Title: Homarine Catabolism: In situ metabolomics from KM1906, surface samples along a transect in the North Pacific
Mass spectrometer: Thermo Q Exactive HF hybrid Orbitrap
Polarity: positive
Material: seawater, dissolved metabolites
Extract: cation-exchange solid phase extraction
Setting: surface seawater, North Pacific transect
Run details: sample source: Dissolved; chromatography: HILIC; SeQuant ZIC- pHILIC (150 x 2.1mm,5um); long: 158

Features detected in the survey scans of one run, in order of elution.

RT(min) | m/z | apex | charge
1.16 | 104.037 | 1.9e4 | -
1.16 | 330.264 | 1.7e4 | -
1.18 | 65.027 | 1.7e4 | -
1.19 | 174.113 | 1.9e4 | -
1.19 | 246.243 | 1.7e4 | -
1.19 | 262.238 | 1.6e4 | -
1.21 | 141.114 | 8.3e4 | -
1.21 | 400.888 | 6.6e4 | 1
1.22 | 208.170 | 2.1e4 | -
1.22 | 154.086 | 1.7e4 | -
1.24 | 251.985 | 1.6e4 | -
1.26 | 343.154 | 1.9e4 | -
1.26 | 438.379 | 1.9e4 | -
1.26 | 497.970 | 1.7e4 | -
1.27 | 85.051 | 5.2e4 | -
1.27 | 84.056 | 3.7e4 | -
1.27 | 110.072 | 3.4e4 | -
1.27 | 106.066 | 2.7e4 | -
1.27 | 97.051 | 2.6e4 | -
1.27 | 478.866 | 2.5e4 | -
1.27 | 125.082 | 2.1e4 | -
1.29 | 96.056 | 4.8e4 | -
1.29 | 120.056 | 4.6e4 | -
1.29 | 69.045 | 4.5e4 | -
1.29 | 111.056 | 4.0e4 | -
1.29 | 123.056 | 2.7e4 | -
1.29 | 339.088 | 2.6e4 | -
1.29 | 120.081 | 1.7e4 | -
1.29 | 227.598 | 1.7e4 | -
1.29 | 239.149 | 1.5e4 | -
1.30 | 144.081 | 2.8e4 | -
1.30 | 399.891 | 2.0e4 | -
1.30 | 681.484 | 1.9e4 | -
1.30 | 312.041 | 1.8e4 | -
1.30 | 193.095 | 1.5e4 | -
1.30 | 164.107 | 1.5e4 | -
1.32 | 235.081 | 3.1e4 | -
1.32 | 111.067 | 2.7e4 | -
1.32 | 354.051 | 2.6e4 | -
1.32 | 134.097 | 1.8e4 | -
1.34 | 107.061 | 3.4e4 | -
1.34 | 60.058 | 2.1e4 | -
1.34 | 437.346 | 1.8e4 | -
1.34 | 397.166 | 1.5e4 | -
1.35 | 493.328 | 2.1e4 | -
1.35 | 420.332 | 1.6e4 | -
1.37 | 319.055 | 1.9e4 | -
1.37 | 108.045 | 1.8e4 | -
1.37 | 140.011 | 1.7e4 | -
1.37 | 185.184 | 1.5e4 | -
1.40 | 334.945 | 1.9e4 | -
1.40 | 162.985 | 1.8e4 | -
1.40 | 275.278 | 1.7e4 | -
1.42 | 554.176 | 8.4e4 | 1
1.42 | 628.195 | 5.8e4 | 1
1.42 | 776.232 | 2.5e4 | -
1.42 | 371.101 | 2.2e4 | -
1.42 | 213.065 | 2.0e4 | -
1.42 | 399.109 | 1.9e4 | -
1.43 | 335.011 | 6.6e4 | -
1.43 | 702.214 | 4.2e4 | -
1.43 | 703.215 | 3.4e4 | -
1.43 | 684.203 | 2.2e4 | -
1.43 | 166.050 | 1.8e4 | -
1.43 | 133.064 | 1.8e4 | -
1.43 | 482.156 | 1.7e4 | -
1.45 | 389.112 | 5.0e4 | -
1.45 | 532.440 | 5.0e4 | -
1.45 | 560.471 | 4.4e4 | 1
1.45 | 480.158 | 4.4e4 | -
1.45 | 251.991 | 4.1e4 | -
1.45 | 391.073 | 3.3e4 | -
1.45 | 234.185 | 3.1e4 | -
1.45 | 536.166 | 2.9e4 | 1
1.45 | 463.131 | 2.8e4 | -
1.45 | 256.166 | 2.7e4 | -
1.45 | 481.158 | 2.5e4 | -
1.45 | 213.160 | 1.6e4 | -
1.46 | 223.064 | 4.6e4 | -
1.46 | 256.264 | 4.5e4 | -
1.46 | 297.083 | 3.4e4 | -
1.46 | 610.185 | 2.7e4 | -
1.46 | 355.369 | 2.4e4 | -
1.48 | 364.197 | 5.0e4 | -
1.48 | 360.181 | 2.3e4 | -
1.48 | 384.146 | 1.9e4 | -
1.49 | 141.114 | 8.2e4 | -
1.49 | 281.139 | 2.0e4 | -
1.49 | 95.019 | 1.7e4 | -
1.49 | 399.395 | 1.6e4 | -
1.51 | 473.265 | 4.9e4 | 1
1.51 | 488.301 | 3.4e4 | -
1.51 | 218.936 | 1.7e4 | -
1.53 | 319.139 | 4.2e4 | -
1.54 | 268.155 | 3.4e4 | -
1.54 | 198.128 | 2.1e4 | -
1.56 | 335.979 | 5.0e4 | -
1.56 | 292.223 | 4.6e4 | -
1.56 | 322.186 | 3.4e4 | -
1.56 | 138.066 | 3.1e4 | -
